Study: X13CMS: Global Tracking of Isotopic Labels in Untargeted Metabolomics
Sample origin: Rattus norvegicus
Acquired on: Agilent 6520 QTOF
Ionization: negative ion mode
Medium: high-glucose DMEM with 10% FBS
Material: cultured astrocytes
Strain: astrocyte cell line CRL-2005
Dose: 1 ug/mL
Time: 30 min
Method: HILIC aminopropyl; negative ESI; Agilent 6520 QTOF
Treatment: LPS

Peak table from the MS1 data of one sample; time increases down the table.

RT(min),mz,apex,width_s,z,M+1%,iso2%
17.62,784.985,3.5e3,13,-,-,-
17.62,914.458,3.2e3,70,-,-,-
17.62,1206.946,2.8e3,18,-,-,-
17.62,1183.962,2.7e3,9,-,-,-
17.62,1216.926,2.6e3,34,-,-,-
17.62,954.458,2.5e3,12,-,-,-
17.62,1025.440,2.5e3,17,-,-,-
17.62,1105.928,2.3e3,9,-,-,-
17.62,1048.468,2.3e3,6,-,-,-
17.63,776.015,3.5e3,6,-,-,-
17.63,880.982,3.1e3,28,-,-,-
17.63,1258.915,2.7e3,35,-,-,-
17.63,1119.935,2.6e3,36,-,-,-
17.65,833.969,3.8e3,38,-,-,-
17.65,1135.917,3.0e3,48,-,-,-
17.65,1247.903,2.5e3,11,-,-,-
17.65,984.437,2.4e3,30,-,-,-
17.66,447.982,4.5e3,68,-,-,-
17.66,941.929,2.7e3,36,-,-,-
17.68,943.950,3.5e3,8,-,-,-
17.68,866.993,3.4e3,18,-,-,-
17.68,997.959,2.9e3,38,-,-,-
17.68,803.964,2.9e3,26,-,-,-
17.68,1253.931,2.8e3,10,-,-,-
17.68,996.456,2.7e3,53,-,-,-
17.68,1341.890,2.5e3,20,-,-,-
17.68,762.953,2.4e3,10,-,-,-
17.68,707.938,2.3e3,12,-,-,-
17.70,1065.921,3.5e3,57,-,-,-
17.70,1107.928,2.7e3,20,-,-,-
17.70,1370.902,2.5e3,22,-,-,-
17.70,1023.943,2.4e3,27,-,-,-
17.70,785.967,2.4e3,5,-,-,-
17.71,388.134,1.1e4,68,-,-,-
17.71,263.012,7.5e3,234,-,-,-
17.71,749.956,6.3e3,43,-,-,-
17.71,789.944,3.8e3,69,-,-,-
17.71,105.037,3.2e3,91,-,-,-
17.71,1217.919,2.9e3,50,-,-,-
17.71,843.470,2.6e3,21,-,-,-
17.71,1340.911,2.5e3,43,-,-,-
17.71,982.929,2.5e3,39,-,-,-
17.71,913.462,2.5e3,12,-,-,-
17.71,989.969,2.3e3,8,-,-,-
17.71,1064.929,2.3e3,16,-,-,-
17.73,494.185,7.3e3,100,-,-,-
17.73,1136.908,3.8e3,61,1,61,-
17.73,1052.911,3.8e3,74,1,89,-
17.73,799.008,3.5e3,8,-,-,-
17.73,821.980,3.1e3,30,-,-,-
17.73,1177.908,2.5e3,26,-,-,-
17.73,1440.877,2.4e3,22,-,-,-
17.73,995.457,2.4e3,27,-,-,-
17.73,1044.949,2.3e3,20,-,-,-
17.74,774.030,1.0e4,53,-,-,-
17.74,955.948,3.3e3,77,-,-,-
17.74,777.926,2.7e3,25,-,-,-
17.74,773.473,2.5e3,8,-,-,-
17.74,1066.441,2.5e3,15,-,-,-
17.76,914.948,8.5e3,110,-,-,-
17.76,611.987,4.5e3,24,-,-,-
17.76,819.923,3.9e3,55,-,-,-
17.76,778.930,3.9e3,51,-,-,-
17.76,832.452,3.3e3,52,-,-,-
17.76,752.950,3.2e3,50,-,-,-
17.76,1006.938,3.0e3,8,-,-,-
17.76,1216.900,2.8e3,23,-,-,-
17.76,1055.929,2.8e3,39,-,-,-
17.76,1259.903,2.8e3,38,-,-,-
17.76,1358.865,2.5e3,16,1,87,-
17.76,1207.905,2.3e3,10,-,-,-
17.77,912.950,1.1e4,106,-,-,-
17.77,790.942,4.8e3,69,2,50,-
17.77,576.187,4.0e3,94,-,-,-
17.77,971.922,3.8e3,65,-,-,-
17.77,612.054,3.4e3,15,-,-,-
17.77,745.018,2.7e3,11,-,-,-
17.77,1382.894,2.4e3,11,-,-,-
17.79,860.931,4.3e3,76,-,-,-
17.79,1218.913,3.9e3,58,1,68,-
17.79,390.136,3.5e3,25,-,-,-
17.79,720.967,3.3e3,62,-,-,-
17.79,1037.933,2.8e3,14,-,-,-
17.79,803.467,2.8e3,28,-,-,-
17.79,1089.939,2.7e3,11,-,-,-
17.79,389.123,2.6e3,11,-,-,-
17.79,1171.919,2.5e3,9,-,-,-
17.79,1330.882,2.4e3,10,-,-,-
17.81,670.944,3.8e3,43,-,-,-
17.81,942.930,3.6e3,58,2,77,-
17.81,708.938,2.9e3,50,-,-,-
17.81,849.920,2.9e3,16,-,-,-
17.81,1137.911,2.4e3,25,-,-,-
17.81,872.456,2.4e3,27,-,-,-
17.81,907.979,2.4e3,5,-,-,-
17.82,1054.910,4.8e3,66,-,-,-
17.82,365.980,4.4e3,107,-,-,-
17.82,866.864,3.9e3,13,-,-,-
17.82,776.009,3.4e3,12,-,-,-
17.82,873.458,3.1e3,56,-,-,-
17.82,1134.909,3.0e3,53,-,-,-
17.82,867.948,2.9e3,14,-,-,-
17.82,837.956,2.8e3,14,-,-,-
17.82,919.955,2.7e3,5,-,-,-
17.82,825.983,2.6e3,5,-,-,-
17.82,818.927,2.6e3,18,-,-,-
17.82,1206.914,2.5e3,16,-,-,-
17.82,132.010,2.5e3,12,-,-,-
17.84,749.987,6.8e3,47,-,-,-
17.84,831.971,6.6e3,23,-,-,-
17.84,901.927,4.0e3,60,-,-,-
17.84,931.909,3.0e3,52,-,-,-
17.84,1112.893,3.0e3,16,-,-,-
17.84,861.437,3.0e3,32,-,-,-
17.84,1012.909,2.9e3,46,1,95,-
17.84,834.941,2.9e3,7,-,-,-
17.84,1095.905,2.8e3,42,-,-,-
17.84,1176.906,2.5e3,28,-,-,-
17.84,1317.872,2.4e3,11,1,86,-
17.84,1001.936,2.3e3,11,-,-,-
17.85,181.008,1.0e4,237,-,-,-
17.85,737.920,3.3e3,38,-,-,-
17.85,977.956,3.2e3,8,-,-,-
17.85,760.952,3.2e3,23,-,-,-
17.85,831.455,2.6e3,28,-,-,-
17.85,1235.886,2.3e3,14,1,96,-
17.87,856.011,7.0e3,29,-,-,-
17.87,669.987,4.0e3,53,-,-,-
17.87,750.448,2.7e3,13,-,-,-
17.87,591.014,2.5e3,33,-,-,-
17.88,889.926,4.1e3,64,-,-,-
17.88,751.980,3.7e3,56,-,-,-
17.88,915.964,3.4e3,51,-,-,-
17.88,506.937,3.4e3,51,-,-,-
17.88,643.956,3.2e3,17,-,-,-
17.88,739.982,3.0e3,27,-,-,-
17.88,930.903,3.0e3,26,-,-,-
17.88,900.929,2.8e3,38,-,-,-
17.88,1247.889,2.6e3,15,-,-,-
17.88,1230.903,2.5e3,8,-,-,-
17.88,825.966,2.4e3,6,-,-,-
17.90,588.943,3.8e3,68,-,-,-
17.90,849.907,3.1e3,47,-,-,-
17.90,930.913,3.1e3,40,-,-,-
17.90,785.939,2.6e3,8,-,-,-
17.91,890.904,7.3e3,70,-,-,-
17.91,972.907,5.7e3,69,-,-,-
17.91,807.932,4.0e3,60,-,-,-
17.91,848.905,3.3e3,62,-,-,-
17.91,864.881,2.8e3,6,-,-,-
17.91,1194.868,2.8e3,37,-,-,-
17.91,857.984,2.8e3,10,-,-,-
17.91,1043.956,2.6e3,9,-,-,-
17.91,844.938,2.5e3,10,-,-,-
17.91,1031.910,2.5e3,18,-,-,-
17.91,1082.895,2.5e3,26,-,-,-
17.91,1102.934,2.5e3,8,-,-,-
17.91,913.449,2.5e3,13,-,-,-
17.91,1235.857,2.4e3,20,-,-,-
17.93,484.984,3.1e3,11,-,-,-
17.93,766.902,2.9e3,40,-,-,-
17.93,949.939,2.6e3,16,-,-,-
17.93,1242.907,2.5e3,7,-,-,-
17.93,1160.925,2.5e3,12,-,-,-
17.95,587.993,3.8e3,50,-,-,-
17.95,859.930,3.0e3,51,-,-,-
17.95,818.915,2.8e3,18,-,-,-
17.95,902.434,2.7e3,35,-,-,-
17.95,696.932,2.5e3,25,-,-,-
17.95,873.443,2.4e3,19,-,-,-
17.95,707.948,2.4e3,7,-,-,-
17.96,903.967,3.2e3,34,-,-,-
17.96,766.910,3.0e3,10,-,-,-
17.96,873.931,2.9e3,10,-,-,-
17.96,1112.864,2.7e3,36,-,-,-
17.96,997.945,2.7e3,8,-,-,-
17.96,215.041,2.4e3,6,-,-,-
17.98,888.906,6.1e3,66,-,-,-
17.98,970.911,4.8e3,69,-,-,-
17.98,925.944,2.9e3,8,1,79,-
17.98,657.986,2.8e3,36,-,-,-
17.98,1066.948,2.7e3,7,-,-,-
17.98,943.925,2.7e3,15,-,-,-
17.98,767.902,2.6e3,47,-,-,-
17.98,260.927,2.5e3,51,-,-,-
17.98,903.434,2.5e3,9,-,-,-
17.98,820.434,2.4e3,36,-,-,-
17.99,806.905,8.9e3,72,-,-,-
17.99,891.938,3.4e3,39,-,-,-
17.99,973.929,2.9e3,34,-,-,-
17.99,1265.881,2.4e3,10,-,-,-
17.99,918.896,2.3e3,30,-,-,-
18.01,866.882,4.2e3,8,-,-,-
18.01,821.964,3.3e3,19,-,-,-
18.01,884.955,3.1e3,13,1,72,-
18.01,867.930,2.9e3,8,-,-,-
18.01,857.966,2.9e3,9,-,-,-
18.01,985.954,2.3e3,21,-,-,-
18.02,1030.868,3.4e3,45,-,-,-
18.02,847.920,2.4e3,14,-,-,-
